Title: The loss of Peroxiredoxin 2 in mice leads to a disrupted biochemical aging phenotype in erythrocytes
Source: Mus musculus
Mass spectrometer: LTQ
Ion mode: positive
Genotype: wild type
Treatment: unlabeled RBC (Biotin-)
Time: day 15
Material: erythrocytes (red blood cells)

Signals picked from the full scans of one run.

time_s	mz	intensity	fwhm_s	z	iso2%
320	477.3	1.0e5	3	-	-
320	102.2	3.8e5	22	-	-
320	418.5	1.3e5	3	-	-
321	292.1	1.1e5	2	-	-
321	383.3	9.2e4	5	-	-
321	400.1	5.3e5	2	-	-
321	405.3	1.7e5	2	1	-
321	290.1	1.5e5	2	-	-
322	396.2	9.4e5	3	-	-
322	401.3	3.1e5	4	1	17
322	438.0	8.7e4	4	-	-
322	380.1	1.9e5	2	-	-
322	550.7	1.8e5	1	-	-
322	344.2	1.1e5	2	-	-
322	385.3	9.3e4	3	-	-
322	382.2	9.1e4	6	-	-
323	304.1	1.8e5	2	1	-
323	288.1	1.4e5	2	-	-
323	520.2	4.4e5	2	1	11
323	397.2	2.4e5	3	-	-
324	810.5	1.3e5	2	-	-
324	805.6	1.3e5	2	-	-
324	826.3	1.2e5	2	-	-
324	431.4	1.2e5	2	-	-
324	827.2	1.1e5	2	-	-
324	824.3	9.3e4	1	-	-
324	214.3	2.1e5	2	-	-
324	782.5	1.9e5	4	1	-
324	804.6	1.1e5	5	-	-
325	410.3	1.0e5	9	-	-
325	472.1	5.1e5	2	1	8
325	477.4	2.0e5	2	-	-
325	380.2	1.5e5	2	-	-
325	400.2	1.2e5	3	-	-
326	526.2	9.6e5	1	1	-
326	548.3	1.8e5	1	1	-
326	470.2	3.2e5	1	1	-
326	544.3	2.3e5	1	1	-
326	444.1	9.5e4	3	-	-
326	475.4	9.4e4	1	-	-
326	502.2	2.3e6	2	1	6
326	524.3	3.7e5	2	1	-
326	450.2	9.4e4	3	1	-
327	520.3	3.0e5	2	1	-
327	813.5	2.5e5	9	1	-
327	542.3	9.9e4	2	-	-
327	456.1	9.1e4	4	-	-
327	478.2	1.5e5	2	-	-
327	654.1	1.4e5	2	-	-
327	637.3	8.9e4	2	-	-
328	411.2	1.4e5	12	-	-
328	678.4	1.3e5	2	-	-
328	722.4	1.1e5	2	1	-
328	414.2	8.3e5	2	1	6
328	458.2	6.3e5	2	1	7
328	812.5	4.7e5	11	-	-
328	426.1	3.0e5	7	-	-
328	546.3	2.5e5	2	1	-
328	528.2	2.3e5	2	1	-
328	382.2	2.1e5	2	-	-
328	634.5	1.7e5	2	1	-
328	590.4	1.7e5	2	1	19
328	427.2	1.7e5	3	-	-
328	318.2	1.4e5	3	-	-
328	551.4	1.4e5	2	1	-
328	425.5	1.1e5	3	-	-
328	595.5	9.5e4	3	1	-
328	530.2	8.7e4	3	-	-
328	463.4	2.7e5	2	1	-
328	507.4	2.2e5	2	1	14
328	370.2	1.3e5	2	1	-
328	164.9	9.5e4	3	-	-
329	307.1	1.2e6	2	1	-
329	828.6	5.0e5	2	1	-
329	329.3	4.3e5	2	1	-
329	323.5	3.8e5	2	-	-
329	365.9	3.2e5	2	1	-
329	850.4	1.7e5	2	1	-
329	375.3	1.4e5	2	-	-
329	520.3	1.1e5	2	-	-
329	475.4	1.1e5	2	-	-
329	470.2	6.1e5	2	1	-
331	428.2	6.6e5	2	1	6
331	496.3	5.0e5	2	1	-
331	362.0	3.3e5	3	-	-
331	518.3	1.9e5	2	1	-
331	420.2	1.6e5	2	1	-
331	101.2	1.1e5	41	-	-
331	454.1	2.6e5	2	1	-
331	425.4	2.4e5	2	-	-
331	367.3	1.1e5	4	-	-
331	472.2	1.0e5	2	-	-
332	433.4	2.1e5	3	-	-
332	431.4	1.0e5	8	-	-
332	825.7	9.4e4	2	-	-
332	722.2	2.3e5	2	1	-
332	345.1	1.4e5	3	-	-
332	363.1	1.1e5	4	-	-
332	522.3	2.1e5	2	1	-
332	332.1	1.5e5	2	-	-
332	636.3	1.4e5	7	-	-
333	834.6	1.2e6	2	1	28
333	530.2	1.1e6	2	1	6
333	768.5	6.3e5	2	1	16
333	680.1	5.3e5	2	1	20
333	837.6	4.4e5	2	1	17
333	663.4	4.2e5	3	1	19
333	480.1	4.2e5	2	1	11
333	544.3	3.7e5	2	1	-
333	469.4	3.6e5	2	1	17
333	685.5	3.0e5	2	1	-
333	552.3	2.2e5	2	1	-
333	394.5	1.5e5	8	-	-
333	811.9	1.5e5	3	-	-
333	411.9	1.2e5	3	-	-
333	844.6	9.7e4	2	1	-
333	502.3	9.6e4	2	-	-
333	846.6	9.3e4	2	1	-
333	518.4	1.3e6	2	1	6
333	464.2	5.8e5	3	1	14
333	417.4	3.0e5	2	-	-
333	356.2	1.5e5	3	1	15
333	418.5	1.4e5	2	-	-
333	746.5	1.2e5	3	-	-
333	243.2	9.9e4	2	-	-
333	378.4	9.1e4	2	-	-
333	496.4	7.0e5	2	1	11
333	340.2	1.5e5	2	-	-
334	336.3	1.1e5	2	-	-
334	380.3	9.5e4	2	-	-
334	292.2	9.2e4	2	-	-
334	447.3	7.8e5	2	1	9
334	454.1	2.1e5	3	-	-
334	425.2	1.7e5	2	-	-
335	442.2	3.0e6	2	1	5
335	484.1	1.7e5	2	1	-
335	346.2	1.3e5	3	1	-
335	270.4	1.0e5	2	-	-
336	828.5	1.5e5	3	1	-
336	805.8	1.0e5	2	-	-
337	806.5	3.6e5	3	1	24
337	706.5	3.3e5	3	1	14
337	728.5	1.3e5	3	1	23
337	703.4	5.1e5	4	1	17
337	725.5	2.5e5	4	1	16
338	764.3	2.1e5	4	1	-
338	456.2	1.7e7	2	1	5
338	461.4	3.3e6	2	1	6
338	439.2	1.0e6	2	1	-
338	498.0	5.4e5	2	1	7
338	892.6	1.7e5	2	1	25
338	723.6	1.4e5	2	-	-
339	898.6	4.6e5	2	1	19
339	896.1	1.6e5	2	-	-
339	752.6	1.9e5	3	-	-
340	411.8	1.1e5	2	-	-
340	454.1	9.7e4	3	-	-
340	330.1	2.8e5	2	1	-
340	419.1	2.0e5	8	1	-
341	781.6	1.1e5	4	-	-
341	753.9	8.8e4	3	-	-
341	356.2	8.7e4	3	-	-
342	854.5	1.8e5	4	1	23
342	766.5	1.0e5	4	1	-
342	818.6	4.4e5	4	1	20
342	563.4	1.7e5	2	1	11
342	772.7	8.6e4	3	1	-
343	470.2	1.8e6	2	1	7
343	754.5	1.2e6	3	1	12
343	475.4	7.2e5	2	1	-
343	837.6	6.3e5	4	1	-
343	732.5	5.2e5	4	1	14
343	453.2	2.2e5	2	-	-
343	811.8	1.6e5	3	-	-
343	815.6	3.8e5	4	1	-
343	796.6	2.5e5	5	1	24
343	832.5	1.4e5	4	1	-
343	834.6	9.8e4	6	-	-
343	751.5	9.3e4	3	-	-
343	406.4	8.8e4	3	-	-
344	790.3	1.7e6	3	1	18
344	812.4	2.9e5	4	1	28
344	546.4	3.5e5	2	1	-
344	524.5	3.0e5	2	1	12
344	811.0	2.4e5	2	-	-
344	553.5	1.0e5	2	1	-
345	548.1	5.1e5	2	1	8
345	398.8	1.0e5	2	-	-
345	804.5	1.3e6	3	1	13
346	839.7	1.7e5	3	-	-
346	394.5	1.4e5	7	-	-
346	440.1	3.3e5	2	1	-
347	782.5	1.2e6	6	1	-
347	439.4	9.2e4	3	-	-
347	370.1	2.2e5	2	1	-
348	484.2	1.8e6	2	1	6
348	489.4	3.1e5	2	1	-
348	784.5	1.6e5	6	-	-
348	526.0	1.1e5	2	1	-
348	740.3	4.5e5	5	-	-
